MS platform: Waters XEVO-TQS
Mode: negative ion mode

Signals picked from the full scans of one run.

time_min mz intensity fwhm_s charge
13.18 253.133 1.9e6 53 -
13.18 156.719 1.7e6 21 -
13.22 336.932 3.1e6 37 -
13.22 146.859 2.6e6 29 -
13.22 124.259 1.9e6 18 -
13.22 241.034 1.7e6 40 -
13.22 169.843 1.7e6 18 -
13.26 156.783 2.1e6 21 -
13.26 214.978 2.0e6 24 -
13.26 226.886 2.0e6 24 -
13.31 192.763 2.5e6 37 -
13.31 158.768 2.3e6 29 -
13.31 214.594 2.3e6 42 -
13.31 269.266 2.3e6 16 -
13.31 284.822 2.3e6 11 -
13.31 420.983 2.2e6 24 -
13.31 280.917 2.1e6 71 -
13.31 179.703 2.1e6 26 -
13.31 312.542 1.7e6 24 -
13.35 268.818 2.6e6 37 -
13.35 158.832 2.5e6 37 -
13.35 179.639 1.8e6 21 -
13.35 227.270 1.6e6 26 -
13.40 193.147 2.7e6 21 -
13.40 214.658 1.7e6 24 -
13.44 280.853 2.4e6 11 -
13.48 299.098 4.1e6 55 -
13.48 179.959 3.0e6 79 -
13.48 365.227 2.0e6 45 -
13.53 298.970 2.6e6 92 -
13.53 268.946 2.3e6 84 -
13.53 172.852 2.3e6 13 -
13.53 326.626 2.2e6 50 -
13.53 192.891 2.2e6 29 -
13.53 253.069 2.0e6 42 -
13.53 269.202 2.0e6 47 -
13.53 218.051 1.8e6 13 -
13.53 156.655 1.7e6 24 -
13.53 169.779 1.7e6 18 -
13.57 223.877 2.8e6 13 -
13.57 215.106 2.7e6 18 -
13.57 156.911 2.7e6 45 -
13.57 477.635 2.4e6 21 -
13.57 451.646 2.3e6 26 -
13.57 223.813 2.2e6 34 -
13.61 298.778 3.2e6 74 -
13.61 479.619 2.3e6 26 -
13.61 298.522 2.0e6 34 -
13.66 298.202 2.9e6 37 -
13.66 312.862 2.6e6 26 -
13.66 327.010 2.2e6 66 -
13.70 297.498 3.4e6 103 -
13.70 203.902 3.2e6 34 -
13.70 284.694 2.2e6 21 -
13.75 280.981 2.8e6 42 -
13.75 266.705 2.7e6 37 -
13.75 298.842 2.6e6 55 -
13.75 217.923 2.3e6 37 -
13.75 217.987 2.0e6 34 -
13.79 179.511 3.0e6 37 -
13.79 298.138 1.9e6 21 -
13.79 252.813 1.7e6 26 -
13.83 268.882 3.3e6 148 -
13.83 179.703 2.7e6 21 -
13.83 193.083 2.7e6 18 -
13.83 327.394 2.2e6 16 -
13.88 174.773 2.6e6 37 -
13.88 134.951 2.4e6 32 -
13.88 352.936 2.4e6 26 -
13.88 326.561 1.7e6 21 -
13.92 479.235 4.0e6 87 -
13.92 449.597 3.1e6 58 -
13.92 205.823 2.2e6 32 -
13.92 175.157 2.0e6 42 -
13.92 380.847 1.9e6 26 -
13.97 221.572 2.3e6 16 -
13.97 135.015 2.2e6 37 -
14.01 217.731 2.3e6 42 -
14.01 174.581 2.3e6 21 -
14.01 298.586 2.1e6 87 -
14.05 326.754 2.7e6 32 -
14.05 223.941 2.4e6 26 -
14.05 179.767 2.2e6 53 -
14.05 224.069 2.1e6 24 -
14.10 180.215 4.1e6 53 -
14.10 169.907 3.1e6 58 -
14.10 169.459 2.4e6 47 -
14.10 218.051 2.0e6 24 -
14.10 146.475 1.8e6 21 -
14.14 134.695 3.2e6 29 -
14.14 298.650 2.9e6 90 -
14.14 327.330 2.3e6 53 -
14.14 134.631 2.1e6 11 -
14.19 223.557 3.0e6 37 -
14.19 341.029 2.0e6 26 -
14.23 174.901 3.0e6 84 -
14.23 169.651 2.4e6 55 -
14.23 477.635 2.3e6 29 -
14.23 192.827 2.1e6 18 -
14.23 169.779 2.0e6 24 -
